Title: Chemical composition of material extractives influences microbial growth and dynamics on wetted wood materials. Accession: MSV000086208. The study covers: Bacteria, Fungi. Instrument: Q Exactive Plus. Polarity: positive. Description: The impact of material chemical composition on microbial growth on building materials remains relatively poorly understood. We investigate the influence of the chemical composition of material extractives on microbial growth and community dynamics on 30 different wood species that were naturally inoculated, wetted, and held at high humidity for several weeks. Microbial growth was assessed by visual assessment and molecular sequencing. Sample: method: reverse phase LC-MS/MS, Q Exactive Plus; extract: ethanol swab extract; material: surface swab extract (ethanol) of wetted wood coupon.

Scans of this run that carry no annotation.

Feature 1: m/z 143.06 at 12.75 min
143.063 (1000); 69.045 (451); 75.026 (167); 91.077 (98); 70.012 (88); 75.063 (86); 103.940 (77)

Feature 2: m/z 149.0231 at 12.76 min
149.023 (1000); 73.065 (837); 59.049 (433); 121.028 (151); 106.957 (53); 105.034 (38); 89.977 (32); 57.888 (28)

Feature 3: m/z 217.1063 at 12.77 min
217.105 (1000); 155.070 (487); 173.081 (371); 111.044 (340); 83.049 (93); 189.979 (59); 63.987 (49); 72.890 (43)

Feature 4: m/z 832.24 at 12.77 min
221.084 (1000); 281.051 (742); 73.047 (684); 355.069 (638); 149.045 (555); 285.009 (435); 299.062 (352); 225.043 (282); 268.978 (215); 239.094 (207); 341.017 (160); 356.071 (115); 344.977 (104); 282.053 (97)

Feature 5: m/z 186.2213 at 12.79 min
69.045 (1000); 167.099 (934); 186.221 (919); 75.026 (686); 143.064 (623); 57.070 (393); 145.059 (336); 168.101 (291); 144.066 (132); 71.085 (122); 169.079 (71); 160.089 (57); 77.022 (53); 68.074 (48)

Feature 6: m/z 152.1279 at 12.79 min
73.065 (1000); 89.060 (620); 135.102 (383); 115.964 (367); 117.090 (90); 78.999 (70); 100.013 (67); 91.970 (56); 83.997 (55); 87.894 (51)

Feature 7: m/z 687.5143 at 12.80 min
75.026 (1000); 117.073 (393); 286.220 (121); 226.179 (65); 93.037 (45); 301.984 (43); 183.175 (40); 248.008 (37); 244.091 (36); 107.052 (32)

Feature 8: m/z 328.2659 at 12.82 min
75.026 (1000); 286.219 (157); 117.073 (127); 93.037 (66); 304.230 (51)

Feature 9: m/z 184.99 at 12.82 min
167.100 (1000); 143.063 (849); 75.026 (302); 69.045 (298); 169.079 (59)

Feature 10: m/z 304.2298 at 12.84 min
286.219 (1000); 304.231 (417); 75.026 (243); 242.230 (65); 287.222 (60); 260.241 (52)

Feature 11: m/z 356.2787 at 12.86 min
161.096 (1000); 249.185 (711); 177.091 (343); 176.120 (260); 118.078 (164); 75.026 (70); 250.189 (54); 95.959 (45); 166.875 (43); 78.077 (41)

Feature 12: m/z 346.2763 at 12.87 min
75.026 (1000); 286.219 (627); 304.230 (232); 117.073 (158); 93.037 (71); 242.230 (54); 230.212 (53); 287.221 (51)

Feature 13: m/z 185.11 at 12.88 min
167.100 (1000); 143.063 (660); 185.110 (378); 75.026 (264); 69.045 (251); 168.102 (100); 169.079 (81)

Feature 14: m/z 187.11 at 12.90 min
69.045 (1000); 145.059 (608); 187.106 (446); 75.026 (315); 168.102 (111); 57.070 (106); 169.096 (88)

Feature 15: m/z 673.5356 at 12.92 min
75.026 (1000); 117.073 (311); 286.219 (201); 328.266 (88); 304.228 (71); 93.037 (69)

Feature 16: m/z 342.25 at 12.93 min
75.026 (1000); 301.140 (935); 117.073 (282); 256.208 (107); 302.144 (82); 95.086 (81); 226.179 (59); 81.070 (47); 109.101 (43); 57.070 (43); 290.936 (42); 93.036 (40); 195.907 (36); 109.879 (35)

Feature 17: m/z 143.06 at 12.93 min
143.063 (1000); 69.045 (500); 75.026 (166); 64.078 (77)

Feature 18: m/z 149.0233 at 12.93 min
149.023 (1000); 73.065 (988); 59.049 (512); 121.028 (77); 105.033 (40); 79.969 (37)

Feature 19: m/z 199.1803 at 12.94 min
74.096 (1000); 157.083 (484); 199.181 (330); 158.154 (141); 69.070 (111); 100.075 (103); 95.085 (71); 83.085 (66); 57.070 (54)

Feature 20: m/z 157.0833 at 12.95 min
157.083 (1000); 126.004 (27); 100.055 (26); 66.952 (19)

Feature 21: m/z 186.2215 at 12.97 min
186.221 (1000); 167.100 (804); 69.045 (721); 143.063 (528); 75.026 (514); 168.102 (228); 145.060 (208); 57.070 (104); 71.086 (101); 144.065 (68); 155.063 (61); 169.096 (60); 89.041 (49); 141.181 (47)

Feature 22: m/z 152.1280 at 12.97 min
73.065 (1000); 89.060 (605); 135.102 (450); 115.964 (250); 117.091 (220); 88.004 (174); 78.999 (174); 117.959 (93); 133.975 (56); 138.980 (53); 79.997 (52); 89.001 (51); 93.978 (44); 100.014 (44)

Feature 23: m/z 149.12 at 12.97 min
73.065 (1000); 59.049 (698); 121.029 (109); 80.012 (69); 85.983 (66); 63.895 (62)

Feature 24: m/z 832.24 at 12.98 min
221.084 (1000); 73.047 (840); 281.051 (770); 149.045 (758); 355.069 (673); 285.009 (480); 299.062 (401); 225.043 (277); 239.095 (203); 268.978 (186); 341.018 (155); 359.029 (140); 209.012 (96); 91.057 (95)

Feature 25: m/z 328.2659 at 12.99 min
75.026 (1000); 286.219 (152); 117.073 (129); 93.037 (83); 304.229 (62); 89.041 (34)

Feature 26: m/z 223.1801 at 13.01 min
149.023 (1000); 129.139 (436); 95.049 (361); 67.054 (252); 137.964 (194); 73.065 (73); 141.959 (66); 138.971 (54); 150.027 (51); 208.754 (43); 97.969 (42); 141.935 (42); 76.012 (39); 223.181 (38)

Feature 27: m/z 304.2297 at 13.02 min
286.219 (1000); 304.229 (393); 75.026 (207); 287.223 (97); 111.117 (83); 242.230 (75); 241.969 (48); 69.070 (39); 55.961 (33)

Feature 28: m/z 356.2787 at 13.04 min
161.096 (1000); 249.184 (935); 177.090 (380); 176.120 (353); 118.077 (134); 162.099 (82); 64.938 (48); 69.924 (43)

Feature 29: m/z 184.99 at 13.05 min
167.099 (1000); 143.063 (733); 75.026 (270); 69.045 (217); 169.079 (85); 99.969 (39)

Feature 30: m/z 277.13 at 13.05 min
157.049 (1000); 115.039 (150); 129.018 (111); 111.007 (83); 67.933 (77); 136.046 (75); 96.026 (74); 87.889 (71); 136.905 (71); 62.009 (61); 53.024 (52)

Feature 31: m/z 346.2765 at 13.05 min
75.026 (1000); 286.219 (535); 304.230 (260); 117.073 (160); 287.222 (76); 93.036 (55); 242.229 (48); 230.211 (43); 89.041 (38)

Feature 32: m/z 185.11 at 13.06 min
167.099 (1000); 143.063 (614); 185.111 (464); 75.026 (320); 69.045 (195); 169.079 (93); 168.102 (46); 57.070 (38)

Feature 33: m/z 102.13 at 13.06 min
102.127 (1000); 59.060 (144); 58.065 (138); 74.096 (116); 59.073 (34); 72.080 (26); 60.044 (24); 51.913 (17)

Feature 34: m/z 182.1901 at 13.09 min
182.190 (1000); 98.984 (142); 113.963 (53)

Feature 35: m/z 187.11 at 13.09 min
69.045 (1000); 187.107 (503); 75.026 (420); 145.059 (399); 168.101 (177); 57.070 (146); 144.065 (113); 71.085 (105); 140.824 (87)

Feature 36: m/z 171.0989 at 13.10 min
171.099 (1000); 72.044 (118); 89.071 (94); 68.000 (53)

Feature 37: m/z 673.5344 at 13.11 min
75.026 (1000); 117.073 (310); 286.219 (193); 304.230 (102); 328.264 (72); 93.036 (56)

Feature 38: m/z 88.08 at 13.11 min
70.065 (1000); 72.218 (235); 76.555 (207); 59.137 (197); 81.557 (197); 71.268 (194); 64.580 (180)

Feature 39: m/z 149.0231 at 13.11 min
149.023 (1000); 73.065 (665); 59.049 (312); 121.029 (121); 105.954 (50); 104.976 (27)

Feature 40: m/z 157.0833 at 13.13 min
157.083 (1000); 115.964 (33); 68.957 (19); 112.115 (16)

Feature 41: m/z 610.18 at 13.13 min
73.047 (1000); 355.068 (851); 221.084 (829); 285.009 (792); 149.045 (383); 268.979 (354); 281.051 (315); 299.061 (270); 239.095 (221); 356.071 (172); 222.085 (85); 91.058 (61); 400.983 (54); 344.975 (50)

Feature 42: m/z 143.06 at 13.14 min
143.064 (1000); 69.045 (223); 108.064 (124); 93.087 (123); 136.883 (117); 94.988 (114); 64.068 (105); 72.880 (102); 55.021 (86)

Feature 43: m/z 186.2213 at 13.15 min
186.221 (1000); 167.100 (832); 69.045 (722); 143.063 (587); 75.026 (448); 57.070 (369); 168.102 (267); 71.085 (141); 145.060 (115); 169.079 (84); 144.063 (79); 80.096 (72); 103.955 (68); 85.101 (63)

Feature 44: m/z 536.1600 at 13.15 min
281.051 (1000); 149.045 (677); 299.061 (543); 73.047 (183); 221.085 (132); 344.975 (106); 223.064 (85); 282.052 (56); 326.967 (52); 300.061 (50); 167.055 (45); 239.095 (41); 341.019 (35); 225.046 (33)

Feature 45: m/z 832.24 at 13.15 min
221.084 (1000); 281.051 (822); 73.047 (759); 355.069 (652); 149.045 (610); 299.061 (367); 285.009 (348); 225.043 (288); 341.016 (222); 239.094 (195); 268.978 (182); 222.085 (108); 356.069 (100); 359.025 (99)

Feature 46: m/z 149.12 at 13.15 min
73.065 (1000); 59.049 (529); 121.028 (211); 140.973 (44)

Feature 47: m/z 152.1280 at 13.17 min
73.065 (1000); 89.059 (676); 135.101 (343); 117.091 (263); 78.999 (128); 115.964 (120); 117.959 (83); 80.024 (70); 100.014 (66); 133.974 (61); 126.167 (60); 104.934 (60)

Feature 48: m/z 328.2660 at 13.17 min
75.026 (1000); 286.219 (172); 117.073 (135); 93.037 (75); 304.229 (71)

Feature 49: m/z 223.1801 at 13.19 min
149.023 (1000); 129.139 (428); 95.049 (288); 137.964 (98); 73.064 (91); 67.054 (79); 150.028 (58); 113.963 (47); 80.038 (38)

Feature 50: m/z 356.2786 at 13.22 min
249.185 (1000); 161.096 (988); 177.090 (563); 176.120 (310); 118.077 (84); 160.125 (76); 250.189 (71); 314.120 (65); 196.969 (62); 175.110 (59); 53.971 (40)

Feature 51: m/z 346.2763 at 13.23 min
75.026 (1000); 286.219 (624); 304.230 (284); 117.073 (145); 93.037 (86); 287.222 (67); 242.230 (59); 230.212 (39)

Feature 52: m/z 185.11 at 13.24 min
167.100 (1000); 143.063 (772); 185.110 (457); 75.026 (297); 69.045 (285); 169.079 (101)

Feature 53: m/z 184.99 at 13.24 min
167.100 (1000); 143.063 (683); 75.026 (243); 69.045 (201); 169.079 (36); 168.100 (34)

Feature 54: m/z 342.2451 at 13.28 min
75.026 (1000); 301.141 (356); 117.073 (132); 93.037 (60); 183.174 (38); 147.001 (33); 191.177 (33); 91.937 (33); 89.062 (32); 197.185 (32)

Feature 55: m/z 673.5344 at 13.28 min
75.026 (1000); 117.073 (317); 286.219 (188); 304.229 (101); 328.265 (94); 93.036 (63)

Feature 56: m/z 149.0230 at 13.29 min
149.023 (1000); 73.065 (588); 59.049 (286); 121.028 (194); 105.954 (46); 123.964 (40); 56.909 (31); 60.052 (28)

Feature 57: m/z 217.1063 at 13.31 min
217.105 (1000); 173.081 (411); 155.070 (361); 111.044 (63)

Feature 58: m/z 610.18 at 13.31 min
73.047 (1000); 221.084 (901); 355.069 (805); 285.009 (707); 281.050 (482); 149.045 (446); 268.978 (351); 299.061 (228); 239.094 (188); 356.069 (117); 400.984 (87); 91.057 (76); 222.085 (72); 266.998 (66)

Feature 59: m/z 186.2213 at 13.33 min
69.045 (1000); 186.221 (794); 167.100 (772); 75.026 (741); 143.064 (465); 168.102 (284); 57.070 (246); 145.059 (160); 71.085 (105); 136.979 (76); 80.115 (74); 180.015 (68); 55.061 (54)

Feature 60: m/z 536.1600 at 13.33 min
281.051 (1000); 149.045 (603); 299.061 (539); 73.047 (203); 221.084 (173); 344.973 (111); 223.064 (95); 326.965 (85); 167.055 (83); 282.052 (68); 225.043 (68); 341.016 (62); 300.063 (35)

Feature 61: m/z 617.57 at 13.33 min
287.006 (1000); 460.121 (756); 471.878 (689); 180.815 (680)

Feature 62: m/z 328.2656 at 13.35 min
75.026 (1000); 117.073 (144); 286.220 (140); 93.036 (102); 304.229 (69)

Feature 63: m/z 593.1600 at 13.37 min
73.047 (1000); 285.009 (611); 221.084 (398); 268.978 (301); 355.069 (298); 281.050 (203); 149.044 (174); 239.094 (97); 299.061 (89); 91.057 (69); 286.009 (51); 344.977 (49); 400.987 (43); 266.998 (38)

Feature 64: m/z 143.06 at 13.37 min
143.063 (1000); 69.045 (368); 136.017 (192); 80.091 (170); 50.015 (159)

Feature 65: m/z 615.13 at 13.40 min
357.067 (1000); 615.139 (968); 359.065 (711); 358.067 (672); 287.007 (671); 223.081 (410); 283.048 (304); 288.007 (280); 221.084 (275); 356.070 (270); 222.085 (263); 285.010 (259); 289.004 (236); 286.010 (234)

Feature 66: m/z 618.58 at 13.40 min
556.666 (1000); 166.188 (926); 352.875 (903)

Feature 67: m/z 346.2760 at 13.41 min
75.026 (1000); 286.219 (583); 304.230 (260); 117.073 (141); 287.222 (81); 93.037 (77); 242.230 (47); 89.042 (37); 230.212 (33)

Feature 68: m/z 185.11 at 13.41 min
167.100 (1000); 143.063 (808); 185.110 (394); 75.026 (317); 69.045 (302); 169.079 (65); 103.955 (45); 168.102 (45); 93.036 (41); 144.982 (39); 117.980 (37); 123.035 (35); 71.085 (35); 80.010 (34)

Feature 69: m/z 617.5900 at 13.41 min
360.066 (1000); 359.065 (901); 358.067 (513); 289.005 (339); 223.081 (268); 287.009 (265); 282.038 (236); 269.101 (224); 181.787 (213); 119.153 (208)

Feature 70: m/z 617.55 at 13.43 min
359.065 (1000); 360.064 (806); 287.009 (642); 358.068 (337); 289.003 (275); 208.877 (201); 388.101 (186); 169.815 (183); 129.927 (183); 127.143 (176); 136.937 (165)

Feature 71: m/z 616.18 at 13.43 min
358.067 (1000); 359.064 (973); 357.067 (769); 360.066 (530); 287.008 (523); 223.081 (392); 288.008 (384); 283.050 (319); 289.005 (306); 222.084 (256); 356.069 (249); 284.050 (244); 149.045 (236); 301.060 (233)

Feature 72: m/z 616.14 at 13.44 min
616.139 (1000); 358.066 (435); 359.065 (397); 357.066 (313); 287.007 (252); 360.066 (234); 288.006 (227); 223.081 (213); 289.005 (136); 283.049 (118); 286.010 (112); 356.069 (111); 221.083 (108); 284.050 (106)

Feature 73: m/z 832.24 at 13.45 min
221.084 (1000); 281.050 (905); 73.047 (826); 355.069 (706); 149.045 (682); 285.009 (458); 299.061 (394); 225.043 (321); 268.977 (245); 239.094 (234); 341.015 (208); 356.068 (155); 359.028 (125); 282.052 (124)

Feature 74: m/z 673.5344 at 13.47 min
75.026 (1000); 117.073 (303); 286.219 (230); 304.229 (113); 328.266 (92); 93.036 (38)

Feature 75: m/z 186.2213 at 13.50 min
69.045 (1000); 186.222 (813); 167.100 (679); 75.026 (582); 143.063 (524); 168.103 (341); 145.059 (280); 57.070 (156); 178.134 (75); 144.066 (71); 175.147 (71); 85.101 (67); 86.977 (67); 105.012 (55)

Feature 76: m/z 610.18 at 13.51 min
73.047 (1000); 221.084 (865); 355.069 (752); 285.009 (588); 281.050 (477); 149.045 (450); 268.978 (308); 299.061 (186); 239.094 (155); 356.069 (128); 266.998 (124); 222.085 (80); 400.983 (79); 286.009 (70)

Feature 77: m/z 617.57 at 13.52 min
359.063 (1000); 360.067 (639); 358.067 (501); 361.064 (275); 223.080 (273); 289.007 (216); 287.006 (196); 488.560 (188); 288.009 (172); 283.318 (167); 180.121 (162); 166.957 (151); 92.901 (130)

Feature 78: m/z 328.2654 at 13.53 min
75.026 (1000); 286.219 (156); 117.073 (132); 93.037 (69); 304.230 (55); 242.230 (33)

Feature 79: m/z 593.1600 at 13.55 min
73.047 (1000); 285.009 (636); 221.084 (380); 268.978 (310); 355.069 (296); 281.051 (243); 149.045 (175); 91.057 (114); 299.060 (105); 286.008 (68); 239.094 (68); 400.986 (47); 266.999 (34)

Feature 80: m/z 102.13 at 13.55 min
102.127 (1000); 59.060 (145); 58.065 (72); 74.096 (56); 60.081 (27); 78.931 (26); 74.106 (26)

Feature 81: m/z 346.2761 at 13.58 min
75.026 (1000); 286.219 (608); 304.229 (267); 117.073 (124); 93.036 (87); 287.221 (66); 242.228 (56); 89.041 (41); 230.211 (39); 305.233 (31)

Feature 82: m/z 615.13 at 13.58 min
615.138 (1000); 357.066 (829); 359.064 (644); 358.067 (573); 287.007 (533); 223.081 (302); 283.048 (271); 288.008 (251); 221.084 (241); 356.069 (227); 149.045 (212); 222.085 (211); 270.975 (196); 289.004 (195)

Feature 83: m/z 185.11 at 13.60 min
167.100 (1000); 143.063 (857); 185.111 (449); 75.026 (330); 69.045 (203); 169.079 (109); 168.103 (33)

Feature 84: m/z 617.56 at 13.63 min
359.068 (1000); 467.511 (994); 464.015 (907); 120.141 (760); 105.069 (752)

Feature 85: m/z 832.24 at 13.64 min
221.084 (1000); 281.051 (874); 73.047 (836); 355.069 (799); 149.044 (691); 285.009 (504); 299.061 (402); 268.978 (250); 341.017 (230); 225.043 (221); 239.095 (180); 356.069 (149); 359.029 (113); 344.975 (112)

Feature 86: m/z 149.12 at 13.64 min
73.065 (1000); 59.049 (592); 121.029 (229); 73.068 (147); 127.008 (107); 57.917 (102)

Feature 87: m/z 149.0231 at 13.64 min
149.023 (1000); 73.065 (642); 59.049 (330); 121.028 (76); 106.957 (60); 80.106 (42); 75.977 (39)

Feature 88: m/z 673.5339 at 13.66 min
75.026 (1000); 117.073 (311); 286.220 (202); 328.267 (87); 304.229 (81); 93.037 (60)

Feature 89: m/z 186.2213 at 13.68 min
69.045 (1000); 167.100 (963); 186.221 (942); 143.063 (607); 75.026 (576); 145.059 (323); 57.070 (252); 168.102 (240); 71.085 (208); 144.064 (70); 121.967 (54); 85.101 (53); 152.020 (49); 103.956 (47)

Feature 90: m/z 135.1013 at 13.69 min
73.065 (1000); 89.060 (262)

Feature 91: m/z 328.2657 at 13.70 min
75.026 (1000); 286.219 (126); 117.073 (105); 93.037 (84); 304.230 (59)
